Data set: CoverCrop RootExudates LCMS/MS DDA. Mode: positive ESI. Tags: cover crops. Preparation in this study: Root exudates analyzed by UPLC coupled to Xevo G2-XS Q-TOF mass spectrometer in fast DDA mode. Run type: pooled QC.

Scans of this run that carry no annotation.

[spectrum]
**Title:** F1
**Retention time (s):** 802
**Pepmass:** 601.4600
(93.070 0.33)|(162.123 0.26)|(183.138 0.24)|(205.079 0.24)|(236.168 0.35)|(243.068 0.44)|
(321.228 0.39)|(321.237 1.00)|(321.253 0.90)|(323.302 0.25)|(335.219 0.27)|(374.751 0.34)|
(389.253 0.29)|(415.263 0.44)|(480.654 0.25)|(488.304 0.27)|(501.351 0.27)|(536.390 0.35)|
(541.462 0.27)|(545.408 0.27)|(555.359 0.26)|(560.871 0.39)

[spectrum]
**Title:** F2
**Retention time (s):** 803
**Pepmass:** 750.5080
(113.058 0.08)|(115.078 0.06)|(132.102 0.07)|(152.094 0.06)|(261.055 0.08)|(298.246 0.08)|
(305.147 0.09)|(415.150 0.10)|(424.319 0.06)|(438.322 0.07)|(590.146 0.08)|(631.397 0.09)|
(664.386 0.06)|(664.477 0.07)|(672.160 0.08)|(679.601 0.17)|(709.502 0.09)|(722.904 0.06)|
(725.842 0.07)|(728.144 0.13)|(729.100 0.10)|(750.510 1.00)

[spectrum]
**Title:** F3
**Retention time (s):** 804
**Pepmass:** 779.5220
(155.107 0.02)|(194.155 0.03)|(266.226 0.02)|(321.238 0.03)|(343.229 0.03)|(367.965 0.05)|
(389.288 0.03)|(402.672 0.02)|(524.352 0.02)|(524.382 0.02)|(534.194 0.03)|(546.992 0.03)|
(564.480 0.03)|(577.731 0.03)|(643.103 0.02)|(649.390 0.02)|(663.502 0.04)|(690.430 0.05)|
(726.615 0.02)|(740.830 0.03)|(761.538 0.02)|(779.526 1.00)

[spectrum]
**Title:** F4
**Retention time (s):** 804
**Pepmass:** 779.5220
(99.077 0.02)|(131.066 0.01)|(175.127 0.01)|(181.079 0.01)|(226.186 0.01)|(229.149 0.02)|
(231.159 0.02)|(328.750 0.04)|(360.312 0.01)|(455.354 0.01)|(488.307 0.01)|(495.412 0.02)|
(502.979 0.01)|(513.317 0.01)|(574.511 0.04)|(678.440 0.01)|(708.028 0.04)|(712.186 0.02)|
(761.522 0.01)|(761.594 0.03)|(762.594 0.01)|(779.526 1.00)

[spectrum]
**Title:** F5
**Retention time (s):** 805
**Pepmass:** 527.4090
(89.063 0.38)|(95.086 0.37)|(107.082 0.35)|(139.109 0.33)|(156.099 0.35)|(177.107 0.33)|
(228.244 0.38)|(239.146 0.35)|(257.150 0.32)|(264.274 0.37)|(307.272 0.57)|(338.669 0.47)|
(346.145 0.38)|(372.803 0.40)|(395.968 0.35)|(398.355 0.33)|(455.409 1.00)|(467.130 0.40)|
(486.263 0.33)|(487.366 0.37)|(500.290 0.33)|(500.445 0.35)

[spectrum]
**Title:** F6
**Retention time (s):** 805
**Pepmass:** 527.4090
(91.065 0.19)|(111.120 0.18)|(124.092 0.20)|(129.057 0.17)|(133.085 0.36)|(134.068 0.18)|
(151.108 0.19)|(177.121 0.23)|(205.180 0.23)|(243.093 0.28)|(317.198 0.30)|(369.305 0.16)|
(382.190 0.18)|(422.363 0.45)|(427.364 1.00)|(445.779 0.41)|(461.412 0.15)|(486.370 0.15)|
(487.169 0.25)|(487.372 0.17)|(510.290 0.26)

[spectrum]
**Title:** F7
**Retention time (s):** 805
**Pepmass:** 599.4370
(71.083 0.05)|(95.082 0.08)|(101.093 0.06)|(129.057 0.06)|(133.086 0.15)|(149.024 0.05)|
(157.124 0.06)|(159.115 0.08)|(170.130 0.05)|(183.105 0.06)|(221.135 0.08)|(236.144 0.08)|
(301.259 0.07)|(318.223 0.06)|(327.256 1.00)|(328.240 0.06)|(328.258 0.06)|(365.237 0.06)|
(371.233 0.08)|(380.246 0.06)|(400.299 0.09)|(430.277 0.07)

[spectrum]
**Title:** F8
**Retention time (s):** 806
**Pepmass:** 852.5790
(175.129 0.05)|(187.121 0.07)|(229.144 0.04)|(244.164 0.07)|(322.205 0.04)|(329.088 0.04)|
(395.230 0.04)|(521.307 0.05)|(534.357 0.04)|(562.492 0.05)|(571.848 0.03)|(579.530 0.04)|
(593.465 0.04)|(734.996 0.03)|(753.576 0.03)|(772.649 0.05)|(850.456 0.05)|(850.599 0.07)|
(852.572 1.00)

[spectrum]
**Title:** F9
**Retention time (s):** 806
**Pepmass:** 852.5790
(101.058 0.03)|(218.065 0.04)|(274.705 0.10)|(275.000 0.03)|(276.074 0.02)|(363.177 0.02)|
(504.111 0.04)|(534.310 0.04)|(628.817 0.03)|(666.420 0.02)|(768.967 0.02)|(770.955 0.02)|
(813.502 0.03)|(818.573 0.03)|(824.071 0.02)|(835.714 0.03)|(836.077 0.02)|(852.585 1.00)

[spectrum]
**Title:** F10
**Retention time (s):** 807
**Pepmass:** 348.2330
(107.086 0.67)|(129.054 0.70)|(149.133 0.78)|(181.018 0.89)|(205.102 0.67)|(234.124 0.78)|
(237.161 1.00)|(260.169 0.82)|(264.957 0.67)|(278.147 0.74)|(304.161 0.78)|(304.214 0.74)|
(319.138 0.67)

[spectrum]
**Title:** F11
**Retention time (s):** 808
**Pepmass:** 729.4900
(115.074 0.45)|(159.123 0.40)|(166.022 0.55)|(215.182 0.70)|(283.281 0.53)|(287.146 0.55)|
(289.239 0.40)|(314.280 0.40)|(385.162 1.00)|(417.021 0.38)|(422.959 0.38)|(458.347 0.66)|
(470.314 0.45)|(531.345 0.45)|(654.358 0.51)|(719.477 0.45)|(726.483 0.38)

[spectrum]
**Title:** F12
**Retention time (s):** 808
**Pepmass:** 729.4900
(159.142 0.04)|(194.972 0.05)|(233.168 0.05)|(251.178 0.11)|(277.912 0.04)|(333.241 0.04)|
(341.261 0.05)|(360.746 0.04)|(393.227 0.04)|(447.274 0.13)|(477.298 0.04)|(511.490 0.04)|
(613.516 0.05)|(625.400 0.08)|(644.489 0.04)|(673.424 0.05)|(687.493 0.05)|(697.530 0.06)|
(712.459 0.05)|(714.457 0.08)|(729.491 1.00)

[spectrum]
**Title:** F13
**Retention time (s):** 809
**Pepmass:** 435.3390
(57.069 0.04)|(79.054 0.10)|(81.068 0.06)|(81.076 0.06)|(89.066 0.06)|(91.052 0.03)|
(91.059 0.06)|(93.074 0.07)|(95.086 0.08)|(98.986 1.00)|(107.086 0.12)|(109.108 0.14)|
(113.139 0.08)|(119.089 0.07)|(121.098 0.03)|(121.105 0.03)|(133.103 0.04)|(135.122 0.07)|
(136.121 0.04)|(175.149 0.06)|(309.167 0.03)|(435.345 0.04)

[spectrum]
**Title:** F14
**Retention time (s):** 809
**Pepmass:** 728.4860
(115.079 0.04)|(161.977 0.03)|(177.121 0.03)|(185.140 0.04)|(311.332 0.03)|(367.281 0.07)|
(408.278 0.03)|(419.087 0.06)|(438.348 0.03)|(483.323 0.04)|(555.393 0.03)|(561.717 0.05)|
(570.376 0.03)|(601.437 0.04)|(607.821 0.06)|(644.488 0.03)|(657.499 0.03)|(680.053 0.04)|
(691.637 0.03)|(702.510 0.03)|(723.876 0.03)|(728.489 1.00)

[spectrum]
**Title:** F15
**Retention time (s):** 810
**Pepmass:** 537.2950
(89.065 0.15)|(97.104 0.13)|(149.142 0.13)|(257.226 0.18)|(265.091 0.12)|(282.280 0.41)|
(293.166 0.11)|(314.194 0.17)|(320.899 0.21)|(327.081 0.12)|(397.148 0.27)|(397.160 0.72)|
(398.161 0.13)|(432.062 0.11)|(453.212 0.13)|(467.233 1.00)|(468.226 0.22)|(519.404 0.13)|
(520.396 0.11)

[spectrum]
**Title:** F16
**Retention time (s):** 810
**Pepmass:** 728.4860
(101.094 0.03)|(133.103 0.02)|(253.222 0.04)|(278.099 0.03)|(292.288 0.02)|(294.191 0.04)|
(326.255 0.03)|(494.088 0.02)|(551.473 0.03)|(561.611 0.03)|(580.893 0.03)|(599.396 0.03)|
(684.093 0.02)|(709.572 0.04)|(710.582 0.02)|(728.485 1.00)

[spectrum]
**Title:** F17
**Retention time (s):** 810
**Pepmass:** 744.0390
(79.056 0.19)|(115.086 0.18)|(117.092 1.00)|(174.117 0.14)|(175.135 0.34)|(175.142 0.27)|
(204.155 0.21)|(204.162 0.21)|(217.172 0.13)|(233.174 0.41)|(262.187 0.19)|(271.212 0.16)|
(349.270 0.24)|(350.258 0.14)|(359.210 0.13)|(408.304 0.13)|(428.269 0.13)|(460.264 0.13)|
(503.311 0.24)|(635.494 0.15)|(667.415 0.27)|(717.497 0.42)

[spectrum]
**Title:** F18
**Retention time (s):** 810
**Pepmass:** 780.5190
(60.052 0.20)|(74.095 0.27)|(175.134 0.24)|(189.098 0.23)|(227.200 1.00)|(227.214 0.57)|
(233.173 0.30)|(262.191 0.22)|(263.179 0.22)|(271.238 0.44)|(303.149 0.21)|(316.262 0.21)|
(321.171 0.23)|(389.246 0.32)|(391.322 0.23)|(407.313 0.56)|(468.175 0.32)|(496.318 0.21)|
(529.784 0.21)|(589.134 0.35)|(633.404 0.21)|(763.495 0.32)

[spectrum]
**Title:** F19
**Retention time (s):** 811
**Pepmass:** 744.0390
(117.089 0.42)|(137.102 0.23)|(159.138 0.40)|(166.127 0.23)|(175.137 0.91)|(193.197 0.35)|
(197.120 0.26)|(233.174 0.58)|(262.178 0.23)|(269.194 0.26)|(279.094 0.29)|(291.213 0.40)|
(307.152 0.24)|(349.257 0.29)|(355.078 0.44)|(367.277 0.88)|(370.022 0.52)|(407.295 0.24)|
(425.311 0.24)|(465.349 1.00)|(483.352 0.49)|(732.576 0.65)

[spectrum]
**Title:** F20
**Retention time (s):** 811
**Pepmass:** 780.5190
(60.057 0.29)|(117.090 0.13)|(207.212 0.12)|(227.193 0.14)|(227.209 0.31)|(233.179 0.37)|
(281.248 0.12)|(283.272 0.21)|(285.273 0.11)|(352.747 0.35)|(367.212 0.11)|(447.307 0.11)|
(465.310 0.13)|(593.509 0.12)|(611.342 0.16)|(611.406 0.13)|(688.611 0.13)|(707.438 0.11)|
(736.282 0.13)|(739.377 0.18)|(741.513 0.22)|(780.530 1.00)

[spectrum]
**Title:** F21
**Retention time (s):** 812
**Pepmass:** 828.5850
(117.084 0.84)|(117.091 0.74)|(117.097 0.49)|(172.105 0.44)|(175.134 0.47)|(179.116 0.76)|
(186.119 1.00)|(208.132 0.44)|(219.189 0.71)|(221.144 0.76)|(291.221 0.78)|(293.149 0.56)|
(302.706 0.53)|(325.218 0.47)|(331.729 0.76)|(361.913 0.58)|(419.288 0.44)|(504.983 0.64)|
(586.478 0.80)|(651.421 0.60)|(661.463 0.84)|(826.561 0.53)

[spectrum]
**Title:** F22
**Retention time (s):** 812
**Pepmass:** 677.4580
(101.099 1.00)|(109.089 0.67)|(175.137 0.35)|(181.079 0.51)|(234.146 0.33)|(318.164 0.36)|
(337.236 0.55)|(393.189 0.60)|(421.326 0.76)|(464.304 0.38)|(477.821 0.44)|(510.251 0.36)|
(529.442 0.36)|(591.635 0.33)|(615.480 0.33)|(621.518 0.44)|(642.442 0.51)|(672.064 0.36)

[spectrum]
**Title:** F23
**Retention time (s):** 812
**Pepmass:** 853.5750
(99.082 0.02)|(123.042 0.02)|(170.095 0.02)|(175.125 0.02)|(192.083 0.02)|(201.118 0.02)|
(283.685 0.03)|(361.224 0.02)|(371.242 0.03)|(375.195 0.03)|(431.253 0.02)|(483.388 0.03)|
(509.425 0.04)|(543.889 0.02)|(608.212 0.02)|(617.346 0.03)|(619.413 0.06)|(695.504 0.02)|
(768.526 0.02)|(808.557 0.02)|(836.354 0.03)|(853.585 1.00)

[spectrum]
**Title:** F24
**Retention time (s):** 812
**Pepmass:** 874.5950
(115.078 0.07)|(159.066 0.06)|(173.115 0.08)|(223.923 0.05)|(247.138 0.05)|(279.184 0.06)|
(317.263 0.07)|(339.140 0.10)|(418.323 0.05)|(425.059 0.07)|(453.293 0.06)|(457.323 0.13)|
(627.459 0.05)|(628.012 0.06)|(645.502 0.05)|(664.119 0.06)|(745.422 0.06)|(814.085 0.06)|
(874.592 1.00)

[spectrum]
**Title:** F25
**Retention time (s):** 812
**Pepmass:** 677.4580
(97.072 0.77)|(100.111 0.32)|(233.184 0.58)|(257.146 0.35)|(259.126 0.29)|(265.143 0.35)|
(276.165 0.26)|(306.197 1.00)|(379.209 0.32)|(395.286 0.54)|(411.689 0.28)|(413.205 0.35)|
(425.304 0.29)|(440.334 0.33)|(473.370 0.49)|(517.463 0.41)|(521.341 0.28)|(536.392 0.35)|
(537.497 0.88)|(592.475 0.39)|(614.564 0.41)|(671.586 0.39)

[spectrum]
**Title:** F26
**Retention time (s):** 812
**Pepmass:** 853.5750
(101.109 0.26)|(369.374 0.34)|(481.121 0.54)|(490.474 0.43)|(493.388 0.31)|(543.391 0.31)|
(580.542 0.27)|(638.595 0.26)|(664.367 0.46)|(713.442 0.27)|(737.450 0.26)|(817.597 1.00)

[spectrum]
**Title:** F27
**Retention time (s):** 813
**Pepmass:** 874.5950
(115.079 0.17)|(162.116 0.10)|(313.267 0.15)|(331.738 0.23)|(404.398 0.19)|(405.294 0.11)|
(407.274 0.12)|(445.386 0.14)|(505.335 0.26)|(545.372 0.12)|(558.280 0.18)|(576.390 0.10)|
(585.351 0.14)|(606.380 0.10)|(730.514 0.10)|(750.511 0.11)|(874.588 1.00)

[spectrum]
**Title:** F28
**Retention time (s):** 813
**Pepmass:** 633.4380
(116.115 1.00)|(138.066 0.13)|(165.134 0.67)|(173.120 0.20)|(218.197 0.14)|(221.135 0.15)|
(222.174 0.14)|(273.186 0.15)|(277.150 0.13)|(295.227 0.14)|(396.177 0.23)|(473.417 0.13)|
(521.574 0.15)|(550.946 0.15)|(557.339 0.17)|(599.509 0.26)|(607.119 0.15)

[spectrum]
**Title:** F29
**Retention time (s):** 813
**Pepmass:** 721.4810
(100.113 0.09)|(169.043 0.05)|(176.081 0.07)|(186.117 0.06)|(198.126 0.06)|(209.123 0.06)|
(323.268 0.06)|(450.289 0.05)|(470.806 0.05)|(471.013 0.05)|(495.455 0.07)|(523.367 0.06)|
(547.476 0.06)|(575.434 0.07)|(639.613 0.08)|(646.422 0.10)|(703.366 0.10)|(721.475 1.00)

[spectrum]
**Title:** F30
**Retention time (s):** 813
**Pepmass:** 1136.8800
(115.110 0.11)|(173.152 0.05)|(217.178 0.06)|(231.188 0.05)|(289.255 0.08)|(595.545 0.08)|
(701.041 0.05)|(704.754 0.05)|(741.579 0.06)|(898.555 0.05)|(1096.575 0.06)|(1097.025 0.06)|
(1119.839 0.07)|(1136.869 1.00)

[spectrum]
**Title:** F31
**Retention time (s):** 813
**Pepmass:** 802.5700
(117.093 0.05)|(151.104 0.03)|(219.171 0.10)|(219.183 0.12)|(261.181 0.04)|(292.185 0.04)|
(414.787 0.04)|(518.303 0.04)|(551.968 0.04)|(582.404 0.04)|(591.362 0.04)|(625.528 0.03)|
(631.469 0.04)|(660.480 0.03)|(676.908 0.07)|(677.472 0.05)|(678.470 0.04)|(678.503 0.09)|
(735.393 0.08)|(748.390 0.03)|(774.570 0.04)|(802.580 1.00)

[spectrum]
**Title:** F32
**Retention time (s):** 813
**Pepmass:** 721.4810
(219.159 0.04)|(247.217 0.10)|(275.158 0.03)|(275.203 0.04)|(279.122 0.06)|(288.947 0.04)|
(293.210 0.05)|(331.185 0.03)|(335.300 0.03)|(355.346 0.05)|(357.252 0.05)|(387.225 0.04)|
(439.288 0.03)|(482.401 0.04)|(493.383 0.04)|(575.418 0.03)|(623.536 0.03)|(639.583 0.04)|
(640.968 0.04)|(661.445 0.04)|(701.452 0.05)|(721.485 1.00)

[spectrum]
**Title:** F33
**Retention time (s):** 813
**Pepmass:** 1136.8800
(115.111 0.03)|(173.154 0.06)|(174.150 0.04)|(175.127 0.03)|(231.191 0.07)|(289.243 0.03)|
(349.273 0.05)|(463.361 0.04)|(639.468 0.03)|(742.188 0.03)|(831.782 0.04)|(1022.852 0.05)|
(1042.168 0.04)|(1120.803 0.03)|(1120.858 0.04)|(1136.869 1.00)

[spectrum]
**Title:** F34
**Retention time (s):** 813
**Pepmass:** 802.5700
(72.080 0.03)|(96.927 0.04)|(149.139 0.10)|(157.106 0.04)|(183.122 0.05)|(205.143 0.03)|
(219.185 0.05)|(220.184 0.05)|(377.212 0.03)|(404.234 0.06)|(410.235 0.03)|(449.333 0.05)|
(459.241 0.06)|(570.457 0.06)|(667.535 0.05)|(671.432 0.09)|(677.448 0.04)|(677.483 0.24)|
(678.484 0.04)|(757.530 0.14)|(795.097 0.05)|(802.580 1.00)

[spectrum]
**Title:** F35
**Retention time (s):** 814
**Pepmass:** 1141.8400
(652.978 1.00)|(838.618 0.70)|(921.389 0.70)|(958.512 0.81)|(1096.755 0.67)

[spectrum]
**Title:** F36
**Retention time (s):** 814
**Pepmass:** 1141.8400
(671.217 0.07)|(679.518 0.06)|(757.507 0.08)|(758.040 0.07)|(798.600 0.06)|(1006.949 0.09)|
(1065.246 0.07)|(1086.926 0.09)|(1124.591 0.07)|(1141.850 1.00)

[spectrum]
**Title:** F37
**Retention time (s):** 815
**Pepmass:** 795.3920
(59.054 0.06)|(115.072 0.04)|(141.165 0.06)|(161.118 0.04)|(198.119 0.03)|(243.126 0.03)|
(243.213 0.04)|(277.172 0.04)|(299.239 0.05)|(349.240 0.04)|(371.274 0.04)|(393.254 0.03)|
(433.140 0.04)|(495.417 0.10)|(500.349 0.03)|(551.471 0.07)|(595.614 0.04)|(659.467 0.04)|
(716.539 0.04)|(750.478 0.06)|(773.988 0.14)|(795.390 1.00)

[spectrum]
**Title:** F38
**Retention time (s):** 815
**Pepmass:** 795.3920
(100.112 0.06)|(133.083 0.03)|(157.123 0.03)|(175.128 0.03)|(281.130 0.09)|(294.953 0.03)|
(309.229 0.03)|(407.153 0.03)|(453.499 0.06)|(460.290 0.05)|(553.397 0.04)|(582.445 0.03)|
(587.466 0.04)|(605.475 0.03)|(665.470 0.03)|(686.395 0.04)|(705.988 0.07)|(737.528 0.04)|
(744.983 0.03)|(767.469 0.04)|(768.496 0.03)|(795.392 1.00)

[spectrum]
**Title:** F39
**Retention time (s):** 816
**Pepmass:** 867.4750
(158.109 0.02)|(174.120 0.01)|(181.082 0.01)|(289.190 0.02)|(291.210 0.02)|(349.258 0.01)|
(396.253 0.01)|(554.392 0.01)|(599.464 0.01)|(618.405 0.02)|(632.017 0.01)|(728.583 0.01)|
(750.308 0.02)|(848.610 0.02)|(849.406 0.01)|(867.472 1.00)

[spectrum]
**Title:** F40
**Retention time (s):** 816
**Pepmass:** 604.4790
(74.093 0.15)|(74.099 0.64)|(83.087 0.18)|(104.998 0.17)|(151.143 0.17)|(227.213 0.22)|
(338.219 0.21)|(346.201 0.18)|(409.210 0.17)|(429.438 0.28)|(437.240 1.00)|(494.294 0.23)|
(531.413 0.21)|(586.546 0.22)|(604.482 0.18)

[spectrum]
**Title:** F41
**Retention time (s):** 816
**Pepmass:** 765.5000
(101.061 0.03)|(157.133 0.04)|(175.134 0.03)|(195.156 0.03)|(204.151 0.01)|(219.110 0.01)|
(231.164 0.02)|(233.166 0.02)|(233.179 0.02)|(251.190 0.02)|(261.706 0.01)|(291.227 0.01)|
(293.249 0.04)|(331.250 0.01)|(349.263 0.04)|(413.228 0.02)|(463.150 0.03)|(536.961 0.02)|
(683.956 0.03)|(711.576 0.02)|(718.617 0.02)|(765.506 1.00)

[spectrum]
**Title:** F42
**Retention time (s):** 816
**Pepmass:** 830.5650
(117.091 0.03)|(227.197 0.04)|(273.194 0.04)|(355.074 0.10)|(355.085 0.07)|(360.139 0.03)|
(386.080 0.04)|(397.243 0.03)|(495.433 0.04)|(526.305 0.04)|(542.708 0.04)|(553.388 0.06)|
(553.403 0.05)|(554.400 0.07)|(587.450 0.04)|(752.550 0.04)|(765.498 0.05)|(784.528 0.04)|
(786.201 0.07)|(790.977 0.03)|(812.796 0.03)|(830.571 1.00)

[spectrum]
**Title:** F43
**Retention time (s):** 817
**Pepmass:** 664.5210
(117.088 0.03)|(153.132 0.02)|(227.200 1.00)|(227.210 0.21)|(228.206 0.09)|(228.218 0.04)|
(322.250 0.02)|(327.340 0.02)|(362.312 0.02)|(431.431 0.02)|(437.785 0.02)|(601.521 0.02)|
(603.908 0.02)|(605.540 0.03)|(608.401 0.02)|(645.505 0.04)|(646.582 0.02)|(646.639 0.03)|
(655.371 0.04)|(664.526 0.05)

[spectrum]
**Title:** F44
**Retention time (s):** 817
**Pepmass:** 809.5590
(117.094 0.07)|(197.142 0.07)|(239.157 0.17)|(255.233 0.05)|(321.271 0.05)|(331.080 0.09)|
(363.358 0.04)|(371.261 0.09)|(380.259 0.08)|(413.335 0.11)|(489.383 0.04)|(509.819 0.04)|
(515.231 0.05)|(515.265 0.04)|(531.186 0.04)|(565.482 0.04)|(573.484 0.06)|(587.846 0.04)|
(628.360 0.06)|(729.651 0.08)|(746.563 0.05)|(809.560 1.00)

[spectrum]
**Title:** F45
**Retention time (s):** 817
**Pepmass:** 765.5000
(117.094 0.03)|(137.102 0.04)|(157.113 0.02)|(175.129 0.05)|(233.176 0.05)|(234.171 0.02)|
(283.261 0.03)|(291.222 0.02)|(347.283 0.02)|(355.062 0.02)|(407.206 0.02)|(407.309 0.03)|
(465.350 0.05)|(507.876 0.03)|(522.904 0.03)|(524.716 0.02)|(574.397 0.02)|(586.450 0.02)|
(614.452 0.03)|(646.556 0.02)|(720.596 0.02)|(765.504 1.00)

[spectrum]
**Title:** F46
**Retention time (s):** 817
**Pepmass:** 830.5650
(108.086 0.07)|(168.072 0.03)|(186.118 0.02)|(191.076 0.04)|(217.141 0.02)|(268.877 0.02)|
(281.072 0.04)|(294.124 0.02)|(313.185 0.02)|(355.055 0.02)|(355.084 0.02)|(422.807 0.02)|
(545.402 0.02)|(598.392 0.05)|(602.980 0.02)|(674.529 0.02)|(703.502 0.03)|(746.504 0.02)|
(770.532 0.03)|(794.498 0.02)|(802.424 0.02)|(830.562 1.00)

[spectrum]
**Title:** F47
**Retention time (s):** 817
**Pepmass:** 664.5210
(110.102 0.03)|(113.079 0.05)|(131.109 0.06)|(179.178 0.03)|(227.201 1.00)|(228.208 0.15)|
(249.163 0.04)|(271.237 0.04)|(293.243 0.03)|(331.878 0.03)|(338.358 0.13)|(359.256 0.06)|
(402.188 0.03)|(440.685 0.03)|(501.232 0.04)|(513.663 0.04)|(541.919 0.03)|(552.330 0.07)|
(552.349 0.05)|(616.467 0.03)|(623.461 0.04)|(664.523 0.07)

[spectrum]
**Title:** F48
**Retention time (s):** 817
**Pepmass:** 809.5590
(100.108 0.04)|(255.235 0.10)|(290.205 0.07)|(379.187 0.05)|(389.292 0.04)|(421.279 0.06)|
(555.457 0.04)|(572.454 0.03)|(693.445 0.03)|(725.512 0.05)|(729.571 0.03)|(732.914 0.03)|
(746.628 0.03)|(757.532 0.04)|(781.484 0.05)|(809.553 1.00)

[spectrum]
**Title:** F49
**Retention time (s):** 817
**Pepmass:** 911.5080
(106.059 0.06)|(115.073 0.05)|(117.093 0.07)|(265.156 0.05)|(293.008 0.05)|(302.104 0.05)|
(320.249 0.05)|(320.980 0.09)|(474.345 0.09)|(592.185 0.05)|(597.310 0.06)|(646.576 0.08)|
(655.576 0.04)|(659.447 0.06)|(668.275 0.14)|(807.595 0.17)|(830.986 0.06)|(895.661 0.05)|
(911.497 1.00)

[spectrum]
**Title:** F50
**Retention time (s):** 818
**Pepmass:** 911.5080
(145.049 0.04)|(170.131 0.06)|(221.130 0.04)|(317.262 0.03)|(355.223 0.04)|(397.311 0.03)|
(415.297 0.06)|(415.316 0.03)|(416.306 0.03)|(416.321 0.07)|(425.321 0.03)|(521.501 0.03)|
(612.706 0.03)|(620.429 0.05)|(624.904 0.03)|(638.266 0.10)|(655.338 0.03)|(685.190 0.06)|
(799.045 0.03)|(880.473 0.03)|(899.504 0.03)|(911.504 1.00)

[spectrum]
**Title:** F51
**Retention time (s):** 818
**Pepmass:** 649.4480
(59.050 0.07)|(125.138 0.07)|(177.093 0.05)|(190.171 0.08)|(211.092 0.05)|(233.174 0.05)|
(239.138 0.06)|(245.225 0.05)|(249.111 0.09)|(267.170 0.07)|(397.031 0.05)|(409.264 0.06)|
(445.400 0.06)|(477.318 0.15)|(494.403 0.05)|(510.233 0.06)|(537.167 0.06)|(589.481 0.07)|
(593.377 0.06)|(597.318 0.05)|(621.449 0.08)|(649.448 1.00)

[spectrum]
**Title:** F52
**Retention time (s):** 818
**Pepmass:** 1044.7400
(242.146 0.12)|(327.253 0.06)|(527.368 0.15)|(531.373 0.08)|(758.492 0.06)|(767.426 0.07)|
(809.557 0.06)|(836.578 0.07)|(920.678 0.07)|(982.628 0.06)|(1044.724 1.00)

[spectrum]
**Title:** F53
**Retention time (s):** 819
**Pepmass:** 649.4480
(57.070 0.34)|(58.037 0.31)|(175.109 0.44)|(243.178 0.43)|(265.110 0.40)|(265.946 0.72)|
(293.194 0.29)|(331.256 0.46)|(354.251 0.29)|(359.740 0.43)|(369.277 0.29)|(375.260 0.35)|
(379.204 0.84)|(423.272 0.34)|(449.287 0.59)|(478.314 0.47)|(494.419 1.00)|(495.401 0.35)|
(516.899 0.31)|(546.401 0.46)|(588.544 0.31)|(633.567 0.34)

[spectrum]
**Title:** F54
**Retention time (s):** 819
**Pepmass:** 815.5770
(117.091 0.25)|(181.139 0.32)|(221.161 0.39)|(248.763 0.28)|(355.062 0.27)|(356.081 1.00)|
(429.879 0.25)|(466.356 0.31)|(481.257 0.28)|(485.987 0.28)|(487.320 0.35)|(507.373 0.31)|
(561.971 0.28)|(635.540 0.27)|(721.371 0.38)|(744.637 0.34)|(765.903 0.31)|(779.562 0.76)|
(803.546 0.34)

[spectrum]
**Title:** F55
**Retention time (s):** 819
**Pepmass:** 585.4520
(117.049 0.19)|(130.088 0.25)|(141.087 0.16)|(181.077 0.16)|(198.145 0.29)|(204.141 0.19)|
(243.221 0.42)|(247.830 0.18)|(287.169 0.25)|(297.111 0.17)|(329.182 0.16)|(371.229 0.16)|
(397.164 0.16)|(441.253 0.23)|(461.229 0.22)|(483.937 0.16)|(484.436 0.20)|(496.464 0.19)|
(551.352 0.16)|(583.523 0.17)|(585.454 1.00)

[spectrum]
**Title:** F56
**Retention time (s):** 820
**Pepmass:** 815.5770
(131.068 0.07)|(141.171 0.06)|(164.152 0.10)|(175.137 0.05)|(176.143 0.04)|(239.144 0.04)|
(257.254 0.05)|(326.206 0.06)|(373.250 0.04)|(464.381 0.05)|(516.825 0.05)|(527.367 0.04)|
(619.398 0.04)|(659.392 0.05)|(693.980 0.05)|(770.503 0.07)|(815.583 1.00)

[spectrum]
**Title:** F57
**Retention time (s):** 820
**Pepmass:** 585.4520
(87.043 0.45)|(112.091 0.74)|(133.085 1.00)|(215.129 0.53)|(221.197 0.77)|(277.192 0.40)|
(375.310 0.64)|(415.270 0.57)|(423.223 0.47)|(544.274 0.47)|(545.315 0.70)|(567.425 0.40)

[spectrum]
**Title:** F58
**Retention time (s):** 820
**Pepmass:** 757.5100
(101.055 0.03)|(101.066 0.03)|(118.098 0.02)|(211.152 0.02)|(229.198 0.02)|(279.093 0.01)|
(321.147 0.02)|(334.189 0.02)|(339.157 0.01)|(357.125 0.02)|(357.280 0.01)|(421.265 0.03)|
(529.289 0.01)|(531.225 0.02)|(557.700 0.01)|(588.480 0.02)|(609.438 0.01)|(641.383 0.02)|
(721.329 0.02)|(739.724 0.01)|(740.488 0.01)|(757.512 1.00)

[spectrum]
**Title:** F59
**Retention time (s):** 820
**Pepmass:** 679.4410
(98.101 0.13)|(111.084 0.11)|(272.200 0.14)|(276.306 0.07)|(285.128 0.10)|(294.240 0.14)|
(296.292 0.07)|(305.141 0.12)|(361.167 0.07)|(373.121 0.12)|(437.303 0.08)|(470.344 0.12)|
(472.293 0.07)|(522.201 0.08)|(563.369 0.09)|(563.533 0.08)|(582.397 0.07)|(589.534 0.09)|
(638.352 0.08)|(660.587 0.13)|(667.768 0.08)|(679.443 1.00)

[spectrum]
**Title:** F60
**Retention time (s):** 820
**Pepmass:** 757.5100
(95.054 0.02)|(119.958 0.02)|(246.200 0.02)|(281.067 0.03)|(288.163 0.01)|(345.278 0.02)|
(371.116 0.01)|(378.038 0.01)|(401.226 0.01)|(415.255 0.01)|(436.406 0.02)|(467.288 0.02)|
(469.365 0.01)|(473.160 0.02)|(483.366 0.02)|(569.400 0.02)|(616.525 0.02)|(669.544 0.02)|
(709.017 0.04)|(717.553 0.01)|(754.492 0.01)|(757.515 1.00)
